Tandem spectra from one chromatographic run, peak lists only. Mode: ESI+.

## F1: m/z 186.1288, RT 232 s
99.0631: 19,
117.0760: 14,
127.0947: 69,
143.9587: 19,
145.1060: 43,
145.9329: 18,
147.9184: 4,
161.0980: 10,
163.1130: 100,
163.9677: 12,
181.1239: 10

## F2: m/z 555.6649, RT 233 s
89.0612: 100,
103.0404: 99,
113.0611: 40,
131.0887: 35,
132.1008: 66,
133.0838: 43,
177.1127: 33,
187.0751: 34,
202.1168: 47,
215.1321: 55,
226.0943: 37,
265.1729: 33,
314.1537: 40,
314.8625: 37,
346.1544: 33,
456.3194: 35,
506.2733: 44,
553.1053: 41

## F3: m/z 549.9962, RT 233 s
87.0468: 23,
89.0571: 34,
103.0404: 23,
129.1059: 24,
133.0869: 100,
177.1126: 92,
206.1396: 29,
221.1364: 23,
226.1230: 24,
265.1671: 54,
305.1525: 23,
352.1586: 25,
353.2206: 27,
437.2294: 23,
478.0688: 23,
507.0045: 24,
536.5545: 24,
544.3052: 29

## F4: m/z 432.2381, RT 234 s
85.0297: 17,
133.0870: 34,
146.0909: 24,
183.1149: 18,
191.1061: 14,
228.1187: 60,
244.0709: 18,
258.1111: 13,
266.1748: 14,
286.1086: 15,
299.1642: 13,
304.1161: 22,
329.1773: 13,
330.9131: 16,
414.2443: 39,
422.7380: 19,
430.1626: 15,
432.2361: 100

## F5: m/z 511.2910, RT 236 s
87.0431: 29,
130.1047: 14,
133.0872: 26,
145.0453: 14,
149.0255: 28,
168.1052: 15,
170.1074: 14,
177.1187: 18,
193.0502: 100,
199.1309: 13,
201.0886: 13,
237.0764: 36,
238.0726: 13,
305.1663: 13,
325.1269: 19,
327.1225: 15,
411.0582: 13,
471.7444: 14

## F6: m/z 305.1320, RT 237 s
90.0661: 73,
105.0675: 77,
188.9455: 87,
245.1553: 37,
273.1882: 100,
275.9803: 69,
289.1853: 57,
303.1514: 58

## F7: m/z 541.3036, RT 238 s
133.0844: 52,
139.1117: 15,
147.0678: 16,
149.0219: 39,
155.0965: 18,
177.1117: 16,
193.0490: 92,
237.0737: 100,
320.9278: 17,
328.1467: 18,
335.1851: 17,
347.1736: 18,
370.1532: 18,
393.1377: 16,
415.2968: 15,
448.2142: 18,
532.8073: 31,
535.7676: 16

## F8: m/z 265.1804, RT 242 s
88.0411: 36,
95.0901: 39,
102.0659: 29,
134.0438: 33,
145.0758: 22,
153.1021: 24,
171.1106: 100,
172.1165: 40,
185.0920: 25,
194.0758: 25,
222.1315: 27,
226.2168: 23,
227.2161: 32,
263.1559: 18

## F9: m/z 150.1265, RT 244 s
91.0564: 55,
119.0845: 15,
119.3588: 5,
150.1295: 100

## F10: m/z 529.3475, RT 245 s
131.0726: 7,
133.0843: 15,
136.0730: 6,
177.1152: 13,
185.0919: 76,
229.1139: 8,
231.1189: 6,
271.1844: 7,
301.1522: 7,
396.3348: 8,
397.2347: 6,
410.3095: 29,
410.3736: 6,
413.2171: 6,
476.0268: 7,
513.3613: 7,
526.3344: 6,
529.3545: 100

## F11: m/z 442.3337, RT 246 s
117.0900: 24,
133.0867: 13,
175.1307: 31,
193.0472: 15,
233.1759: 13,
236.0944: 12,
271.2437: 15,
286.1707: 12,
319.1175: 16,
325.2068: 16,
346.1686: 15,
391.1756: 16,
402.8607: 14,
423.2542: 11,
424.1494: 11,
425.3105: 100,
426.3141: 18,
442.3329: 31

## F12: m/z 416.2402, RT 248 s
97.1021: 15,
151.1123: 15,
179.1055: 34,
183.1154: 20,
200.1655: 17,
215.1113: 26,
217.0836: 18,
227.1227: 17,
256.1337: 39,
289.1699: 34,
302.1418: 100,
315.1164: 14,
321.1505: 16,
397.1819: 22,
401.2152: 16,
403.2317: 18,
412.8242: 18,
414.3379: 16

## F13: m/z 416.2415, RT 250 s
109.0946: 20,
132.0122: 24,
133.0870: 26,
169.0291: 28,
193.1161: 20,
196.0836: 24,
203.1314: 18,
207.0547: 24,
209.1239: 16,
260.1047: 27,
302.1452: 47,
303.1483: 27,
315.1251: 18,
321.1500: 19,
333.2143: 16,
393.2196: 25,
410.2249: 17,
416.2419: 100

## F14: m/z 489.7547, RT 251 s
86.0978: 52,
120.0810: 50,
133.0854: 30,
159.1176: 15,
166.0896: 100,
193.0531: 31,
213.0857: 27,
215.1362: 18,
228.1294: 20,
231.0986: 42,
326.1730: 29,
329.0875: 24,
329.1817: 18,
344.1894: 19,
357.1838: 15,
366.6899: 28,
457.2673: 37,
470.2665: 20

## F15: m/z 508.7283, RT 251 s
80.0531: 35,
89.0614: 98,
120.0807: 30,
133.0865: 54,
135.0414: 30,
166.0906: 30,
168.1072: 30,
177.1108: 44,
198.9550: 32,
222.1409: 32,
237.0781: 45,
281.1230: 30,
347.0910: 35,
395.1710: 38,
434.2991: 32,
439.2380: 32,
449.2049: 36,
506.3024: 100

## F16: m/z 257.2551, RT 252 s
132.1150: 4,
155.1391: 5,
159.1006: 5,
187.1704: 5,
212.2015: 100,
213.2045: 18,
241.1819: 5

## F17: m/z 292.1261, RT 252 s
117.0915: 2,
132.0463: 29,
133.0863: 5,
157.1234: 6,
164.0703: 100,
165.0743: 13,
170.0928: 7,
173.1969: 6,
205.1013: 4,
207.1339: 4,
219.1042: 4,
226.2187: 4,
233.8848: 4,
246.1566: 6,
273.1849: 5,
290.2269: 3

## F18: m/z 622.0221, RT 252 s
101.0612: 4,
143.1078: 4,
147.1041: 3,
199.1452: 4,
221.1345: 4,
243.9401: 3,
252.1581: 4,
295.2272: 4,
311.9482: 3,
468.2350: 4,
478.9715: 4,
558.0142: 5,
558.0381: 3,
606.3165: 4,
618.4482: 3,
619.3926: 6,
619.4520: 8,
622.0271: 100

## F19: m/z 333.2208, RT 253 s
101.0974: 18,
107.0971: 18,
111.0513: 16,
116.0672: 15,
149.0591: 14,
150.0983: 17,
181.1030: 14,
193.1215: 15,
211.1370: 45,
213.1313: 14,
217.1356: 15,
229.1435: 61,
231.0985: 14,
269.1896: 52,
275.1620: 13,
315.2141: 100,
315.2755: 16,
316.2222: 35

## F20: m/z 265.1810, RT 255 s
114.0559: 22,
115.0545: 20,
115.0773: 18,
146.9735: 18,
155.1051: 21,
161.1304: 24,
170.1034: 19,
171.1111: 43,
177.1247: 23,
185.0904: 59,
186.0927: 24,
196.9048: 23,
226.2164: 100,
227.2192: 58,
241.1166: 28,
249.0865: 28,
249.1965: 21,
254.9908: 18

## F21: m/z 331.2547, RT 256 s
116.0566: 3,
117.8783: 3,
161.1166: 3,
163.1076: 2,
183.1372: 2,
195.1220: 2,
212.2011: 100,
213.2054: 18,
226.8957: 3,
239.1781: 2,
256.2265: 3,
286.2626: 2,
329.2234: 2,
331.2582: 62

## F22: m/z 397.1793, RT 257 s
97.1014: 13,
109.0979: 18,
111.1181: 16,
117.0553: 15,
145.1181: 11,
157.1232: 12,
161.1204: 11,
177.1137: 11,
178.0618: 12,
191.1245: 20,
211.2043: 12,
219.0905: 13,
269.1419: 13,
335.2504: 11,
339.0829: 13,
357.1305: 16,
379.2674: 13,
397.1825: 100

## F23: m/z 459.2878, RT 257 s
107.0830: 31,
193.0560: 38,
241.1436: 100,
242.1324: 30,
249.0905: 30,
252.8882: 29,
283.1696: 29,
301.1325: 30,
322.6631: 32,
332.0224: 29,
351.1402: 35,
385.0835: 36,
396.1455: 32,
441.3016: 25,
453.0938: 34,
455.2206: 28,
457.2230: 49,
457.3656: 24

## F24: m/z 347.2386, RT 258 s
101.0974: 43,
111.0462: 25,
129.0513: 81,
170.0540: 26,
209.1319: 26,
211.1347: 35,
215.1413: 22,
225.1672: 25,
229.0760: 21,
229.1451: 100,
231.1479: 31,
247.1571: 26,
252.1883: 22,
255.0338: 22,
267.1755: 21,
303.2146: 31,
329.1849: 52,
347.2397: 80

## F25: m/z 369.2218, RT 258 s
89.0608: 7,
103.0429: 5,
116.0828: 8,
133.0860: 6,
135.0978: 6,
139.0744: 5,
198.1368: 6,
230.1621: 5,
235.1528: 7,
262.1424: 6,
287.1987: 10,
289.2232: 6,
301.0731: 5,
318.2268: 6,
350.1980: 5,
367.1675: 4,
367.2375: 14,
369.2241: 100

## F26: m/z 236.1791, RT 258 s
95.0883: 7,
126.0822: 3,
141.0862: 3,
149.1321: 4,
153.0884: 3,
171.1135: 100,
172.1136: 10,
173.1192: 3,
183.1694: 7,
191.1022: 4,
193.9183: 3,
200.1350: 3,
218.1558: 3,
226.2246: 17,
227.2094: 4,
231.1897: 3,
236.1763: 3

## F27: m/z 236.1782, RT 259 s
85.1012: 3,
95.0881: 3,
109.0987: 6,
121.1063: 4,
141.1053: 6,
145.0930: 3,
169.0999: 3,
170.0934: 3,
171.1130: 100,
172.1188: 11,
183.1719: 12,
185.0889: 4,
189.1079: 2,
226.2136: 17,
227.0713: 3,
227.2212: 3,
228.1289: 3,
236.1809: 8

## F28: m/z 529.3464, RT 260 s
103.0758: 26,
133.0872: 26,
144.1072: 36,
177.1125: 68,
207.0595: 29,
215.1446: 34,
228.1167: 41,
278.1897: 29,
352.1800: 26,
352.2989: 41,
410.3127: 27,
432.8646: 28,
475.1006: 29,
483.3235: 31,
509.2979: 35,
513.3293: 31,
525.9968: 30,
527.3297: 100

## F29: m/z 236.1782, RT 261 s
98.1051: 21,
105.0692: 15,
109.0973: 11,
159.0730: 18,
159.1183: 27,
171.1131: 100,
174.1408: 19,
191.1387: 22,
217.1218: 19,
219.1464: 26,
227.0546: 15,
228.1292: 12

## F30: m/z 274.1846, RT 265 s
121.1052: 56,
123.1151: 81,
138.1394: 53,
146.0999: 69,
160.0639: 100,
183.1757: 64,
189.1185: 33,
211.1497: 60,
228.1976: 60,
233.1019: 41,
247.1261: 44

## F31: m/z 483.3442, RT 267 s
97.0628: 27,
117.0923: 100,
133.0836: 24,
145.0484: 22,
148.0846: 27,
155.0500: 24,
169.0849: 28,
174.9650: 31,
176.1384: 23,
214.0344: 25,
389.2411: 22,
393.2364: 23,
436.2337: 30,
453.1962: 30,
462.2394: 29,
463.3161: 24,
481.2094: 23,
483.3506: 52

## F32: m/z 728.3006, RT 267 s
177.1090: 14,
193.0450: 15,
270.2414: 36,
288.1581: 14,
329.1712: 14,
337.2193: 19,
385.0895: 98,
386.0954: 23,
392.2316: 13,
399.2242: 15,
403.2813: 21,
425.2685: 41,
429.1139: 28,
705.2075: 16,
711.2797: 17,
712.2923: 25,
725.4611: 100,
728.3040: 34

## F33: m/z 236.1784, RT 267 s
95.0830: 10,
99.1226: 5,
113.0951: 7,
125.0686: 7,
127.0893: 7,
153.1021: 4,
170.1297: 100,
171.1306: 13,
183.1834: 5,
184.1756: 5,
185.1805: 3,
193.9208: 3,
207.1013: 5,
219.1384: 4,
219.1716: 3,
226.2100: 4,
236.1815: 4

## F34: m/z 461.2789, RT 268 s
143.1089: 3,
238.1481: 3,
256.1119: 3,
269.8332: 3,
270.2435: 100,
271.2456: 16,
272.2644: 3,
283.2720: 3,
284.2219: 10,
356.4277: 3,
359.0974: 3,
373.1791: 3,
399.2336: 3,
416.2427: 3,
427.2593: 4,
458.3062: 3,
459.2326: 5,
459.2804: 3

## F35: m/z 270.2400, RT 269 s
141.0905: 11,
155.1407: 10,
211.1362: 17,
220.0947: 15,
225.1299: 10,
226.2185: 10,
227.2178: 10,
249.2581: 3,
251.2031: 30,
253.0977: 12,
260.0850: 3,
270.2420: 100

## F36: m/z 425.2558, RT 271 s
99.0829: 40,
103.0748: 69,
118.0989: 48,
133.0835: 36,
154.1324: 41,
200.0544: 91,
202.0607: 100,
266.1628: 33,
270.2402: 49,
297.1803: 33,
348.0880: 33,
367.2721: 61,
368.2644: 44,
371.2569: 36,
381.2396: 54,
409.2803: 45,
410.2549: 38,
423.2313: 41

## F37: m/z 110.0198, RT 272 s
98.5113: 100,
99.0106: 16,
110.0196: 54

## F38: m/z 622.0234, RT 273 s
124.0815: 12,
133.0884: 65,
155.1022: 11,
177.1065: 23,
193.0450: 17,
222.1526: 12,
223.1114: 12,
237.0750: 16,
238.0811: 19,
269.9316: 26,
279.1939: 15,
322.6913: 13,
345.2660: 12,
475.9995: 11,
526.4269: 13,
539.9949: 25,
620.3170: 12,
622.0314: 100

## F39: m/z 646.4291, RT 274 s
87.0461: 38,
87.0731: 23,
89.0620: 60,
101.0578: 51,
103.0404: 32,
133.0849: 49,
193.0490: 100,
205.1411: 26,
226.2196: 32,
237.0822: 50,
345.2787: 21,
368.2561: 26,
385.7075: 30,
482.3174: 24,
584.4454: 23,
629.4102: 27,
644.3998: 21,
646.4296: 32

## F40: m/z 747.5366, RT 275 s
133.0860: 6,
193.0535: 5,
226.2159: 100,
227.2286: 7,
270.2461: 12,
345.2737: 53,
346.2733: 6,
355.1986: 10,
396.2216: 5,
399.1940: 11,
399.2331: 5,
400.1985: 9,
401.2253: 6,
403.2791: 32,
404.2840: 6,
441.1991: 5,
743.4566: 6,
744.4524: 6

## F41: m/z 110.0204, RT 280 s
93.0692: 60,
110.0175: 100

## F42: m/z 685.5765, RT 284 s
188.1069: 13,
240.2329: 53,
312.2196: 14,
329.0863: 19,
331.1015: 100,
332.1083: 20,
343.2884: 32,
347.1165: 20,
349.1173: 40,
351.1106: 12,
599.3804: 11,
607.2681: 17,
625.2800: 33,
626.2961: 13,
643.3018: 38,
644.2924: 26,
648.3001: 17,
685.5747: 21

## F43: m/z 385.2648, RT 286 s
112.1503: 8,
123.0988: 8,
149.1015: 6,
163.0166: 7,
167.1056: 15,
187.0302: 7,
196.0907: 7,
205.0883: 7,
226.2169: 100,
227.2182: 52,
228.1990: 7,
231.1392: 6,
257.1932: 8,
261.1365: 6,
287.1997: 9,
351.2839: 6,
368.1921: 7,
383.1874: 7

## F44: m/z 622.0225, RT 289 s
186.9559: 3,
193.0453: 4,
229.9203: 3,
241.1968: 3,
287.2657: 3,
302.2661: 3,
311.9465: 3,
329.9583: 3,
339.1490: 4,
340.1592: 3,
455.9892: 4,
475.9946: 4,
533.2382: 3,
540.0101: 12,
558.0225: 7,
582.3100: 3,
620.3976: 4,
622.0297: 100

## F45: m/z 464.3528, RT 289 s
87.0439: 75,
89.0671: 55,
103.0427: 55,
117.0577: 60,
125.9361: 59,
129.0551: 51,
146.0807: 87,
201.1685: 66,
238.2193: 55,
270.2374: 100,
303.2942: 53,
307.2234: 64,
328.1258: 69,
369.1501: 50,
431.2612: 73,
439.2170: 63,
452.8452: 73,
462.3404: 53

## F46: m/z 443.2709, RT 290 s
103.0775: 5,
111.0462: 3,
113.9648: 13,
133.0866: 6,
173.0956: 4,
182.0373: 5,
193.9199: 14,
202.0923: 12,
203.0983: 6,
227.1974: 4,
261.1056: 43,
262.1079: 7,
270.1970: 4,
309.1053: 3,
321.0763: 8,
380.1199: 9,
403.1353: 7,
443.2759: 100

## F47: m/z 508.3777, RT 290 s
101.0598: 14,
124.0870: 20,
185.1176: 13,
188.1316: 18,
190.0964: 15,
199.0854: 13,
213.1912: 15,
235.0828: 16,
340.2027: 27,
358.2411: 14,
426.3424: 60,
427.3402: 26,
431.2668: 18,
431.2857: 15,
467.7472: 13,
492.3680: 13,
506.3322: 19,
508.3775: 100

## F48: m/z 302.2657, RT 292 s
97.0670: 8,
120.0847: 12,
123.1144: 10,
135.1138: 10,
175.1079: 13,
179.1022: 9,
185.1284: 7,
191.0738: 9,
194.1207: 18,
203.2033: 11,
226.2148: 100,
226.2482: 7,
259.2029: 9,
265.1890: 7,
266.2588: 10,
273.2076: 11,
283.1364: 11,
292.1642: 8

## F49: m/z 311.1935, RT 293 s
95.0888: 5,
98.9855: 49,
99.1188: 5,
99.9917: 6,
111.1183: 6,
133.0868: 6,
143.0109: 100,
171.0979: 5,
176.1147: 5,
183.1353: 5,
210.1204: 7,
227.2046: 5,
237.1108: 13,
241.0729: 5,
252.2305: 5,
275.2004: 5,
293.2154: 7,
311.1938: 17

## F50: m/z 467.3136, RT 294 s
101.0608: 36,
101.0934: 9,
175.1280: 6,
177.1274: 15,
187.1126: 6,
213.1180: 6,
239.1498: 6,
325.2111: 7,
349.1743: 6,
349.2733: 8,
361.3154: 6,
387.2695: 100,
388.2735: 25,
390.2724: 7,
433.3951: 6,
451.3182: 8,
464.3554: 14,
465.3634: 6

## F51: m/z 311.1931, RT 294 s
95.0506: 7,
98.9843: 79,
105.0706: 8,
112.1209: 18,
133.0840: 8,
139.1167: 9,
143.0120: 100,
155.0730: 9,
161.1008: 10,
209.1190: 49,
215.1180: 9,
237.1097: 22,
255.1241: 34,
267.2126: 7,
273.2297: 9,
275.1992: 18,
293.2094: 13,
311.1889: 57

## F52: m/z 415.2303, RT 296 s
100.0882: 9,
107.0696: 8,
113.9641: 9,
133.0858: 17,
193.9162: 15,
211.9340: 30,
225.0987: 10,
246.2296: 10,
331.1128: 11,
335.2787: 100,
336.2883: 14,
336.3206: 9,
351.1120: 10,
353.1086: 19,
373.1312: 9,
394.1408: 15,
395.2937: 10,
413.2969: 24

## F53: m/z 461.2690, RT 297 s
111.0419: 15,
129.0547: 15,
133.0873: 7,
147.1009: 9,
177.1135: 9,
211.1315: 20,
215.1277: 9,
229.1450: 19,
315.2276: 8,
333.2332: 13,
339.1789: 9,
357.1897: 16,
379.3086: 37,
380.3157: 12,
426.2507: 8,
443.2663: 100,
444.2690: 24,
461.2698: 14

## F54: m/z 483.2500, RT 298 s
89.0612: 5,
103.0805: 7,
115.0781: 5,
116.0731: 4,
118.0598: 5,
133.0866: 12,
150.1331: 4,
199.1210: 7,
227.1434: 5,
239.1489: 4,
241.1139: 6,
301.1856: 5,
360.1523: 7,
401.2875: 100,
402.2923: 31,
403.2957: 5,
466.3100: 7,
483.2561: 44

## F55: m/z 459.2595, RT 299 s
113.9649: 88,
117.0561: 54,
125.1316: 49,
193.9225: 77,
211.9282: 74,
233.9589: 51,
317.2648: 57,
318.2928: 62,
376.1363: 52,
379.3162: 86,
380.3336: 88,
381.2575: 100,
397.1577: 51,
417.1595: 52,
418.1635: 68,
443.2615: 50,
457.2651: 58,
457.2980: 71

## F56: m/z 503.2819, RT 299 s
87.0457: 15,
125.0959: 9,
131.0887: 12,
133.0852: 17,
177.1168: 9,
189.1618: 13,
193.0287: 9,
195.1293: 9,
211.1362: 9,
213.1207: 10,
273.2391: 12,
283.1687: 13,
423.3306: 100,
424.3425: 32,
424.3657: 39,
425.2770: 17,
425.3577: 11,
483.3224: 12

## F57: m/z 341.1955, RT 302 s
85.1029: 21,
107.0841: 12,
108.0937: 13,
127.1104: 10,
141.1667: 8,
149.0978: 25,
153.0967: 8,
181.0974: 6,
201.1619: 8,
230.1223: 9,
240.2338: 100,
262.2482: 6,
281.1443: 10,
285.1374: 12,
297.1819: 3,
303.2291: 12,
305.2104: 3,
339.2452: 8

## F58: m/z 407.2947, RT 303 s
86.0702: 9,
87.0459: 8,
99.0811: 11,
113.0590: 9,
117.0921: 7,
143.0777: 11,
157.1206: 100,
158.1362: 7,
177.0576: 9,
215.1647: 16,
215.1993: 8,
216.1658: 8,
241.0899: 7,
241.1215: 9,
285.1523: 10,
327.2472: 17,
328.2450: 9,
407.3006: 28

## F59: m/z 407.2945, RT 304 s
97.0608: 39,
99.0823: 40,
101.0938: 30,
115.0773: 34,
121.0416: 29,
157.1218: 100,
212.2051: 28,
213.2011: 29,
215.1682: 45,
229.1564: 33,
241.1111: 27,
251.1822: 28,
256.2613: 74,
258.1647: 31,
273.2144: 29,
285.1509: 35,
371.2614: 29,
389.3331: 29

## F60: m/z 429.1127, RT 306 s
133.0866: 14,
133.1082: 14,
177.1140: 16,
193.0491: 33,
195.1232: 25,
206.1476: 13,
298.2707: 16,
313.0699: 13,
318.2217: 14,
341.0591: 15,
341.1280: 26,
349.2922: 100,
350.3282: 90,
364.1408: 14,
385.0895: 72,
386.1021: 18,
390.1593: 18,
427.3076: 14

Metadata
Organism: Homo sapiens
Acquired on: maXis
Preparation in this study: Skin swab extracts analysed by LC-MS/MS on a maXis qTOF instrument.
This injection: material: skin swab extract
Project: skin swabs
